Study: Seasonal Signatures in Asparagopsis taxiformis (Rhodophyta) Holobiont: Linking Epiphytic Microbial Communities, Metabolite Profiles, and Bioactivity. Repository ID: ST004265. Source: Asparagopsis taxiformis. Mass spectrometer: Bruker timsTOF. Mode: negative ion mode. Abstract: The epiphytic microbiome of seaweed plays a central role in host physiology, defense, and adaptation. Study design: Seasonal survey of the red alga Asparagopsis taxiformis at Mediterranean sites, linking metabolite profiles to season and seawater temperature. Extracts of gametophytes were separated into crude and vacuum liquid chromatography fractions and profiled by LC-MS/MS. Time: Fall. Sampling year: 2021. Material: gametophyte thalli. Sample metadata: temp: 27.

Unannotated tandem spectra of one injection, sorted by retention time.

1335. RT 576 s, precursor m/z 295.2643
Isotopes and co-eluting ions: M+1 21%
-----
238.912   53
295.264   1000
-----

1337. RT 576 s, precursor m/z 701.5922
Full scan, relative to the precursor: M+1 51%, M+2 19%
-----
126.904   62
312.292   201
313.293   76
641.573   1000
642.575   392
643.575   96
-----

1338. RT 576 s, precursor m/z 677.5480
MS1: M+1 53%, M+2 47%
-----
126.904   1000
-----

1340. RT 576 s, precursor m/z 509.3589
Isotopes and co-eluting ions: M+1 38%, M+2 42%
-----
508.066   1000
509.265   1000
-----

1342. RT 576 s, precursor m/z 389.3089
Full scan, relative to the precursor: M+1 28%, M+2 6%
-----
329.288   1000
329.295   909
-----

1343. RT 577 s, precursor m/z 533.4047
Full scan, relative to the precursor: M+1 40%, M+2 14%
-----
126.905   157
473.384   1000
474.385   395
475.380   91
-----

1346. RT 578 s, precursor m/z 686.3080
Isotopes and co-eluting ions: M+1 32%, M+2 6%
-----
126.905   193
312.292   288
641.537   86
641.573   1000
642.574   486
644.584   80
-----

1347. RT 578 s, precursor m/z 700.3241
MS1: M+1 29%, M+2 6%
-----
126.905   51
312.292   375
456.269   58
476.274   57
496.284   43
516.291   62
641.572   1000
642.574   305
-----

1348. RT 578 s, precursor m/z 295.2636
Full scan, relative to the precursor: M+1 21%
-----
238.912   90
295.266   1000
-----

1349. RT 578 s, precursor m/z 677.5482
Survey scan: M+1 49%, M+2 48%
-----
126.906   1000
-----

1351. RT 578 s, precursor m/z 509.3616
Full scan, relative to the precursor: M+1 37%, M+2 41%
-----
126.905   1000
363.188   703
-----

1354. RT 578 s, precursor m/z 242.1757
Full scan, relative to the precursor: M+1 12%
-----
112.986   671
181.161   335
223.068   234
224.168   228
225.149   1000
242.175   557
-----

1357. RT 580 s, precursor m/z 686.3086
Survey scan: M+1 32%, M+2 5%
-----
126.906   187
228.829   112
312.290   402
641.574   1000
642.580   373
643.585   68
-----

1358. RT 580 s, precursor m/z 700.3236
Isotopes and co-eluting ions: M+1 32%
-----
126.905   56
312.292   501
313.294   123
456.271   49
476.275   75
496.279   81
516.287   70
641.573   1000
642.575   396
-----

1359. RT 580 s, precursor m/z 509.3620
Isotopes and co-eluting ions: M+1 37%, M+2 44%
-----
269.214   1000
-----

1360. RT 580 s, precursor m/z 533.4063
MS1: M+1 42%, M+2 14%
-----
126.906   86
220.087   41
473.385   1000
474.387   488
475.382   124
-----

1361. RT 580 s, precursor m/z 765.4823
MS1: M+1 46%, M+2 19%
-----
126.906   289
765.486   1000
-----

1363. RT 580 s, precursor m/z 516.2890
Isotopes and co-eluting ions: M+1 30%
-----
126.904   1000
-----

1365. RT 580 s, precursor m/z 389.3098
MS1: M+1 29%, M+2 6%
-----
295.262   236
329.291   1000
-----

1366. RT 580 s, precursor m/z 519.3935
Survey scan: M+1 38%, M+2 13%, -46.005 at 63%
-----
126.905   98
473.387   1000
474.387   360
475.384   63
-----

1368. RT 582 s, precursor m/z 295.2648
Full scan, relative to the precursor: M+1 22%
-----
238.918   37
295.264   1000
-----

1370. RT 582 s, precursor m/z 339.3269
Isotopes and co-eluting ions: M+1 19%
-----
295.263   425
339.326   1000
-----

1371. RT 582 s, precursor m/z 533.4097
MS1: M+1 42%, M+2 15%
-----
126.905   161
473.384   1000
474.388   440
475.383   84
-----

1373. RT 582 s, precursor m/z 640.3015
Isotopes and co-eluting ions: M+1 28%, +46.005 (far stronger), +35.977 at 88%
-----
265.017   597
312.290   1000
476.275   936
582.547   645
-----

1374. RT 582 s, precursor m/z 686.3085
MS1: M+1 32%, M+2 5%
-----
126.905   75
312.292   376
641.573   1000
642.575   302
-----

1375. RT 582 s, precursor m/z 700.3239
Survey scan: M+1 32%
-----
126.903   44
305.002   58
312.292   554
313.294   152
456.267   44
476.275   90
496.284   82
497.286   50
516.292   81
641.574   1000
642.575   292
-----

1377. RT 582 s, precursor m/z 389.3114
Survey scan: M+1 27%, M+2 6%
-----
185.154   243
329.284   1000
-----

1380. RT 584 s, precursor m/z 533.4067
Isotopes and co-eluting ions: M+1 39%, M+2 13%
-----
126.904   119
473.386   1000
474.386   415
475.386   142
-----

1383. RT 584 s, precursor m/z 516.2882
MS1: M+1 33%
-----
126.906   1000
473.379   500
-----

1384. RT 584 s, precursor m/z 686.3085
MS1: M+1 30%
-----
126.905   102
305.007   90
312.290   586
313.291   108
343.020   111
391.022   81
476.270   118
516.288   111
534.354   74
641.571   1000
641.606   108
642.571   330
-----

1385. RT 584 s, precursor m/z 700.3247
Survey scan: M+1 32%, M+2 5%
-----
312.290   889
313.295   180
456.271   82
476.275   84
496.284   145
497.287   43
516.291   60
641.573   1000
642.575   273
-----

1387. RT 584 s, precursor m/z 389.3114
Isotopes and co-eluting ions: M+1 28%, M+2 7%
-----
329.288   1000
-----

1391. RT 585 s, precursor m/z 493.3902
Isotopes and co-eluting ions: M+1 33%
-----
150.852   248
363.184   1000
433.263   671
449.291   335
-----

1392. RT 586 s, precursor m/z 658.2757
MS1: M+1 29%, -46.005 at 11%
-----
126.904   1000
312.292   714
-----

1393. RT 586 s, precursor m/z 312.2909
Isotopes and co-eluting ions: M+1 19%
-----
312.298   1000
-----

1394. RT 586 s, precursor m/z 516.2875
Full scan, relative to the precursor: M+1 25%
-----
126.906   1000
416.256   656
-----

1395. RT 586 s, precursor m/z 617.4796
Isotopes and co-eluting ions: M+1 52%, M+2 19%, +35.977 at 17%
-----
126.907   397
250.755   178
363.187   703
531.373   1000
532.376   466
601.448   717
602.446   187
617.485   420
-----

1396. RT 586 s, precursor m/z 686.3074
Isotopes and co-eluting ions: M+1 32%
-----
126.903   114
312.292   304
313.293   112
456.270   58
476.275   63
641.573   1000
642.579   312
-----

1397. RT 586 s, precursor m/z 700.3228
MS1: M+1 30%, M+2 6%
-----
312.291   613
313.294   85
456.267   42
476.275   76
477.277   53
496.281   47
516.287   94
540.271   52
641.571   1000
642.574   312
-----

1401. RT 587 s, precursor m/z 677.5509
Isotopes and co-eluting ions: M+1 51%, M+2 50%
-----
126.906   1000
-----

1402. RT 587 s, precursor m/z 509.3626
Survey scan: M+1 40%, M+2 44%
-----
126.903   1000
363.183   911
433.262   911
-----

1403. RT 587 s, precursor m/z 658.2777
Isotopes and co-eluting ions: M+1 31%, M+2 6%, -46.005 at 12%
-----
126.904   846
284.243   280
284.262   1000
312.291   392
313.295   420
611.335   434
-----

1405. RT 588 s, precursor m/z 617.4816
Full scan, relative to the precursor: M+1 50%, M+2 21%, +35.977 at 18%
-----
126.905   409
303.182   197
363.186   1000
364.185   178
531.374   413
532.376   432
601.450   795
602.454   274
603.453   178
617.480   313
-----

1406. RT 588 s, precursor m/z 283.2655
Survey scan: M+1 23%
-----
283.263   1000
-----

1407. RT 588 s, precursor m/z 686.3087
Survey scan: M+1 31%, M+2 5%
-----
126.904   103
312.291   227
313.292   90
476.270   91
641.573   1000
642.575   214
-----

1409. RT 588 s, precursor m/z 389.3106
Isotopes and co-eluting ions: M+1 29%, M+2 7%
-----
329.288   1000
-----

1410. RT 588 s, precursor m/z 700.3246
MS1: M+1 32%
-----
126.905   56
312.291   516
313.294   87
456.273   57
476.277   44
496.284   67
516.292   51
641.573   1000
642.577   434
-----

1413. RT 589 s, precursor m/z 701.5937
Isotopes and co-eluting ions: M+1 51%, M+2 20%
-----
312.291   353
313.296   95
456.271   57
496.286   52
516.287   54
641.573   1000
642.576   521
643.574   132
-----

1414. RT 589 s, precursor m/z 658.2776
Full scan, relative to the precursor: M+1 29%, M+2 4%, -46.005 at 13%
-----
124.923   513
126.903   1000
-----

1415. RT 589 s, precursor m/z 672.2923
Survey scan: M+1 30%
-----
126.904   539
282.276   236
284.262   1000
285.261   385
448.248   291
488.256   341
611.334   247
-----

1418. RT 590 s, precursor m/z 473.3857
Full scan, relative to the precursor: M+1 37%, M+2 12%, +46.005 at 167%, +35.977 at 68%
-----
387.279   193
473.385   1000
-----

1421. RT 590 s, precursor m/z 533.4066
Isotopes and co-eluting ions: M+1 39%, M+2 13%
-----
126.905   117
473.384   1000
474.388   294
475.389   93
-----

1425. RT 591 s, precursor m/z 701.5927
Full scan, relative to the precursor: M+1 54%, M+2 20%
-----
312.292   271
476.272   70
496.285   51
641.572   1000
642.577   544
643.577   127
-----

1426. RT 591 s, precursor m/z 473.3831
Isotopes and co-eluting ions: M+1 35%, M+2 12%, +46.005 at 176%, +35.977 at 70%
-----
126.905   109
219.089   117
297.276   136
457.356   184
473.382   1000
-----

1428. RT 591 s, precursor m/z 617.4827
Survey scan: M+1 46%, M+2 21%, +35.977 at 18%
-----
126.905   324
283.264   494
284.269   251
363.185   1000
364.173   186
364.187   267
531.367   672
532.376   397
601.453   911
602.454   385
617.485   389
-----

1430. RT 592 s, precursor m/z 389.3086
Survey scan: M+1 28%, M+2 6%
-----
329.289   1000
347.304   310
-----

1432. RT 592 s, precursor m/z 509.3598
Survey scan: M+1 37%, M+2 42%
-----
126.905   1000
473.373   428
-----

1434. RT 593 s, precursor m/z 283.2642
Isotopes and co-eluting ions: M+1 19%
-----
265.258   8
283.264   1000
-----

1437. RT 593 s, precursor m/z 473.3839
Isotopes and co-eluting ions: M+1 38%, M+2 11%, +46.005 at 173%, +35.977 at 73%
-----
219.087   283
387.275   143
457.347   337
473.388   1000
-----

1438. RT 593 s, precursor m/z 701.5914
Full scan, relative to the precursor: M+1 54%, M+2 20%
-----
312.292   291
313.294   44
641.571   1000
642.575   447
643.573   144
-----

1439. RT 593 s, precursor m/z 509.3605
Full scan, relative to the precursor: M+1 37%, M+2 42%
-----
126.905   1000
363.184   953
433.254   703
-----

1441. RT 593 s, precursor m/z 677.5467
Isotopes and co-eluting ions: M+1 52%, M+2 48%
-----
126.904   1000
-----

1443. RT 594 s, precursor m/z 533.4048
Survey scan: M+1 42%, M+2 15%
-----
126.904   109
473.385   1000
474.386   325
475.386   83
-----

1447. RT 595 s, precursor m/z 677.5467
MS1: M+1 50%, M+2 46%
-----
126.906   1000
-----

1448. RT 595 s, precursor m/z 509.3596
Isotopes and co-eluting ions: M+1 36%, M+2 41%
-----
223.031   1000
227.240   938
-----

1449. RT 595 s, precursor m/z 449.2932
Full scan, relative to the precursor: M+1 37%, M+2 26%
-----
126.904   208
161.101   125
363.182   1000
364.187   298
364.407   90
365.188   130
405.287   137
433.262   333
434.262   164
434.279   90
-----

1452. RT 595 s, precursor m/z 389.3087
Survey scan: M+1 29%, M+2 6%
-----
329.289   1000
-----

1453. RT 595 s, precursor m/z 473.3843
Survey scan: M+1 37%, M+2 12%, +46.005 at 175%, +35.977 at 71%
-----
457.357   122
473.386   1000
-----

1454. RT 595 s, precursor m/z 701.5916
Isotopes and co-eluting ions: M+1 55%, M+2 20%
-----
126.904   48
312.291   173
641.573   1000
642.575   577
643.574   160
-----

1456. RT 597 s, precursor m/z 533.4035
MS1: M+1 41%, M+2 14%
-----
126.904   106
473.385   1000
474.386   308
475.387   107
-----

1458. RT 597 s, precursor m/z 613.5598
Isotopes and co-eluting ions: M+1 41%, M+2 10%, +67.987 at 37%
-----
283.265   1000
284.268   160
534.354   46
-----

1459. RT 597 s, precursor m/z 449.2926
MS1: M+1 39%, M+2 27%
-----
149.862   96
363.185   1000
364.181   266
365.184   127
405.282   103
433.263   804
434.263   287
-----

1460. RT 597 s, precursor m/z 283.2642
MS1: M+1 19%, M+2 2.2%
-----
283.149   8
283.204   6
283.264   1000
-----

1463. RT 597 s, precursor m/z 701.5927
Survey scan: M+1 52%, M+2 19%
-----
312.290   106
313.294   48
641.573   1000
642.575   470
643.575   183
-----

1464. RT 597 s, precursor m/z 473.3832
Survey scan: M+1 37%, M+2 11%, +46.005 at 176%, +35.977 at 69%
-----
457.354   115
473.383   1000
-----

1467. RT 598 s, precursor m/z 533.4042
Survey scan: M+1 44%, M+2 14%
-----
126.905   48
473.384   1000
474.386   362
475.386   85
-----

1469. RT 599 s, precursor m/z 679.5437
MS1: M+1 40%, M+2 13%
-----
126.906   1000
-----

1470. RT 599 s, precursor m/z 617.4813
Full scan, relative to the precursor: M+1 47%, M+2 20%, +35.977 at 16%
-----
126.905   299
283.266   399
284.273   247
363.187   1000
364.184   244
531.375   670
532.374   409
601.451   756
602.453   440
617.475   247
-----

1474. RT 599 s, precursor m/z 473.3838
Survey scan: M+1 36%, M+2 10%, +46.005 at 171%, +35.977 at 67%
-----
219.087   206
473.385   1000
-----

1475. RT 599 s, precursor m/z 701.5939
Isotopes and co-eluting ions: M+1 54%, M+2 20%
-----
312.291   77
641.573   1000
642.575   584
643.573   184
-----

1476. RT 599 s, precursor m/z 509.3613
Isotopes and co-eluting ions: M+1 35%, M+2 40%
-----
126.906   494
363.182   1000
-----

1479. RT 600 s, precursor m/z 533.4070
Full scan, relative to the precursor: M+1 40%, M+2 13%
-----
126.905   73
473.385   1000
474.386   379
475.384   53
-----

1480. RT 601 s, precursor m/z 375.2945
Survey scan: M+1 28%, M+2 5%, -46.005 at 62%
-----
192.989   1000
-----

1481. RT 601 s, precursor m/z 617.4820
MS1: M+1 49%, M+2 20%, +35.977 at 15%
-----
126.905   213
283.265   162
284.270   131
363.187   1000
363.242   121
364.189   118
531.372   761
532.372   239
601.446   506
602.433   213
602.451   522
617.477   280
-----

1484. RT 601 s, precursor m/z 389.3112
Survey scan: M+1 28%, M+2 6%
-----
221.155   659
313.250   561
329.287   1000
-----

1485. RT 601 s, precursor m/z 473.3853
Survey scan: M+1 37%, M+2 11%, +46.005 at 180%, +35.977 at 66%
-----
143.108   85
473.385   1000
-----

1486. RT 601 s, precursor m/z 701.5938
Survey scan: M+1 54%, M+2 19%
-----
312.293   72
641.574   1000
642.577   433
643.572   138
-----

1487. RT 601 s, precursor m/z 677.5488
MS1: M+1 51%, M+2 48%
-----
126.905   1000
-----

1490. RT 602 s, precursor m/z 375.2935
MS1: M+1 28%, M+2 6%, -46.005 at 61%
-----
298.871   1000
-----

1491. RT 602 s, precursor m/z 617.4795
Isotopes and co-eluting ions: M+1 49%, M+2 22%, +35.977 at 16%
-----
112.983   195
126.904   191
241.145   188
283.262   293
284.263   167
363.185   979
364.189   311
531.370   1000
532.378   177
601.452   816
602.450   222
617.481   324
-----

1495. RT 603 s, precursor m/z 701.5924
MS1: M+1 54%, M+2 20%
-----
312.292   44
641.573   1000
642.575   434
643.574   103
-----
